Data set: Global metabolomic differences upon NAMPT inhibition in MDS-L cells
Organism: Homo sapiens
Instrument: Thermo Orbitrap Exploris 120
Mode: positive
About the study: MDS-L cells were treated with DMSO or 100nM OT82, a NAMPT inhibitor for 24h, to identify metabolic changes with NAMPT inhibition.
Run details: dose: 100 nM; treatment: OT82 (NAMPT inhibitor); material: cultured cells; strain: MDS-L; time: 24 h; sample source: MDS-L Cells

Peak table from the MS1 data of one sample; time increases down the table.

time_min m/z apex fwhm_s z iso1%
4.33 137.483 4.1e4 2 - -
4.33 193.504 3.9e4 2 - -
4.33 142.978 3.8e4 7 - -
4.33 225.987 3.1e4 4 - -
4.33 129.018 2.6e4 2 - -
4.34 119.029 2.1e5 3 - -
4.34 172.996 7.9e4 5 - -
4.34 328.434 4.6e4 6 - -
4.34 289.889 4.6e4 7 - -
4.34 140.981 3.8e4 2 - -
4.34 270.619 3.8e4 1 - -
4.34 249.970 3.1e4 4 - -
4.34 98.537 2.6e4 2 - -
4.34 101.012 1.1e5 2 - -
4.34 145.985 5.7e4 4 - -
4.34 106.022 4.0e4 2 - -
4.34 137.964 4.0e4 2 - -
4.34 281.248 2.8e4 4 - -
4.35 233.470 5.6e4 5 - -
4.35 252.944 4.1e4 2 - -
4.35 252.937 3.2e4 2 - -
4.35 85.029 3.7e4 2 - -
4.35 417.212 2.9e4 2 - -
4.36 117.025 4.0e4 4 - -
4.36 280.961 3.3e4 2 - -
4.36 108.962 2.7e4 2 - -
4.36 114.526 6.2e4 3 - -
4.36 173.985 4.4e4 8 - -
4.36 160.965 4.3e4 6 - -
4.36 249.957 4.1e4 6 - -
4.36 151.075 2.9e4 2 - -
4.37 91.028 1.8e5 7 - -
4.37 133.975 1.1e5 9 - -
4.37 78.500 5.4e4 2 - -
4.37 117.027 3.7e4 4 - -
4.37 177.974 3.6e4 18 - -
4.37 107.522 2.9e4 2 - -
4.37 102.509 7.5e4 3 - -
4.37 87.506 4.8e4 2 - -
4.37 96.011 4.5e4 4 - -
4.37 172.019 3.8e4 3 - -
4.37 170.961 3.6e4 10 - -
4.37 86.506 3.4e4 2 - -
4.37 99.514 1.1e5 4 - -
4.37 98.501 4.4e4 5 - -
4.38 99.515 6.7e4 2 - -
4.38 221.994 3.6e4 12 - -
4.38 173.959 3.3e4 2 - -
4.38 167.070 2.8e4 5 - -
4.38 121.065 3.3e5 16 - -
4.38 119.029 1.6e5 4 - -
4.38 138.055 3.3e4 4 - -
4.38 120.027 3.1e4 4 - -
4.39 105.520 3.6e5 11 - -
4.39 133.927 3.6e4 13 - -
4.39 130.979 3.5e4 4 - -
4.39 90.510 3.2e4 3 - -
4.39 107.020 2.0e5 3 - -
4.39 359.938 4.1e4 3 - -
4.39 113.518 4.0e4 4 - -
4.39 201.008 3.5e4 8 - -
4.39 129.066 2.8e4 1 - -
4.40 271.894 2.6e4 2 - -
4.40 95.044 6.4e4 2 - -
4.40 118.030 4.3e4 4 - -
4.40 142.086 2.8e4 3 - -
4.41 143.959 1.1e5 4 - -
4.41 236.957 4.0e4 11 - -
4.41 168.065 3.8e4 7 - -
4.41 170.986 2.6e4 2 - -
4.41 72.937 4.4e4 10 - -
4.41 519.139 3.8e4 5 - -
4.41 137.964 3.0e4 4 - -
4.42 91.028 1.4e5 28 - -
4.42 101.012 8.9e4 2 - -
4.42 119.536 4.1e4 4 - -
4.42 145.986 2.9e4 2 - -
4.42 190.979 2.7e4 2 - -
4.42 181.996 1.0e5 6 - -
4.42 69.495 5.2e4 3 - -
4.42 117.982 4.4e4 6 - -
4.42 193.999 3.2e4 3 - -
4.42 196.017 2.9e4 2 - -
4.43 100.513 7.2e4 5 - -
4.43 139.041 3.9e4 2 - -
4.43 252.937 3.5e4 6 - -
4.43 106.022 3.3e4 6 - -
4.43 339.860 2.5e4 3 - -
4.43 101.012 7.4e4 1 - -
4.43 79.021 7.0e4 9 - -
4.44 318.908 4.0e4 13 - -
4.44 249.970 3.7e4 2 - -
4.44 86.060 3.7e4 6 - -
4.44 149.953 3.2e4 8 - -
4.44 145.050 4.5e5 15 - -
4.44 607.923 3.2e4 4 - -
4.44 391.284 3.1e4 9 - -
4.44 179.991 2.9e4 7 - -
4.45 156.991 2.6e5 3 - -
4.45 119.029 1.1e5 3 - -
4.45 101.012 9.9e4 2 - -
4.45 303.921 3.0e4 6 - -
4.46 169.006 3.7e4 2 - -
4.46 171.100 3.6e4 5 - -
4.46 155.967 2.8e4 12 - -
4.46 79.018 3.1e5 10 - -
4.46 107.020 1.8e5 15 - -
4.46 73.065 3.4e4 6 - -
4.46 170.469 2.6e4 2 - -
4.46 146.165 2.6e4 6 - -
4.46 114.027 2.6e4 2 - -
4.46 370.355 2.5e4 2 - -
4.46 98.014 3.5e5 1 - -
4.46 112.039 2.5e4 1 - -
4.47 112.520 1.4e5 3 - -
4.47 120.027 3.1e4 5 - -
4.47 119.957 3.0e4 6 - -
4.47 117.025 2.7e4 4 - -
4.48 141.091 2.7e4 2 - -
4.48 246.954 4.6e4 4 - -
4.48 153.959 3.3e4 3 - -
4.48 251.929 2.8e4 4 - -
4.48 140.070 2.8e4 4 - -
4.48 78.500 2.6e4 1 - -
4.49 203.931 1.5e5 2 - -
4.49 221.941 1.1e5 3 - -
4.49 205.928 9.7e4 3 - -
4.49 98.016 9.1e4 2 - -
4.49 101.011 8.9e4 4 - -
4.49 223.938 7.6e4 3 - -
4.49 144.938 6.5e4 3 - -
4.49 244.957 5.7e4 3 - -
4.49 101.060 5.0e4 2 - -
4.49 200.991 4.0e4 9 - -
4.49 201.008 2.9e4 5 - -
4.49 278.897 3.9e4 6 - -
4.49 155.107 3.3e4 4 - -
4.49 275.960 2.6e4 4 - -
4.50 79.997 4.3e4 15 - -
4.50 127.075 2.6e4 2 - -
4.50 145.990 2.6e4 3 - -
4.50 136.076 2.5e4 2 - -
4.50 185.965 8.5e4 2 - -
4.50 213.960 6.4e4 3 - -
4.50 231.916 4.8e4 4 - -
4.50 241.949 4.0e4 1 - -
4.50 86.506 3.9e4 8 - -
4.50 270.887 3.9e4 8 - -
4.50 118.029 3.5e4 5 - -
4.50 92.014 3.2e4 2 - -
4.50 117.982 2.8e4 2 - -
4.51 101.012 1.0e5 6 - -
4.51 143.959 9.0e4 3 - -
4.51 239.952 4.9e4 7 - -
4.51 249.957 4.4e4 9 - -
4.51 176.951 2.8e4 3 - -
4.51 172.996 4.3e4 3 - -
4.51 119.536 3.3e4 5 - -
4.51 119.517 3.7e4 7 - -
4.51 149.023 2.6e4 5 - -
4.52 115.964 3.4e5 7 - -
4.52 67.996 3.1e4 3 - -
4.52 159.065 3.0e4 4 - -
4.52 113.023 2.8e4 2 - -
4.52 70.013 2.8e5 17 - -
4.52 119.029 1.0e5 4 - -
4.52 143.959 8.8e4 1 - -
4.52 98.016 8.3e4 3 - -
4.52 289.889 3.4e4 2 - -
4.52 89.002 3.3e4 3 - -
4.52 153.959 3.2e4 4 - -
4.52 90.092 3.0e4 7 - -
4.52 78.500 3.0e4 2 - -
4.52 120.026 2.8e4 9 - -
4.53 143.070 2.7e4 3 - -
4.53 271.894 2.6e4 2 - -
4.53 112.520 9.3e4 4 - -
4.53 108.015 3.6e4 5 - -
4.53 139.003 2.7e4 2 - -
4.55 181.996 7.2e4 3 - -
4.55 172.996 3.8e4 11 - -
4.55 97.029 2.8e4 5 - -
4.55 166.086 2.6e4 2 - -
4.56 295.871 3.0e4 3 - -
4.56 170.961 3.3e4 13 - -
4.56 289.889 3.0e4 2 - -
4.57 68.993 4.4e5 2 - -
4.57 87.506 3.7e4 4 - -
4.57 156.065 3.3e4 10 - -
4.57 140.069 3.3e4 4 - -
4.57 91.542 3.1e4 2 - -
4.57 91.025 2.6e4 3 - -
4.58 119.029 8.0e4 2 - -
4.58 98.016 7.7e4 6 - -
4.58 101.060 4.9e4 2 - -
4.58 173.985 3.7e4 22 - -
4.58 112.021 3.2e4 2 - -
4.58 142.086 2.5e4 3 - -
4.58 119.536 2.5e4 1 - -
4.59 252.944 2.6e4 7 - -
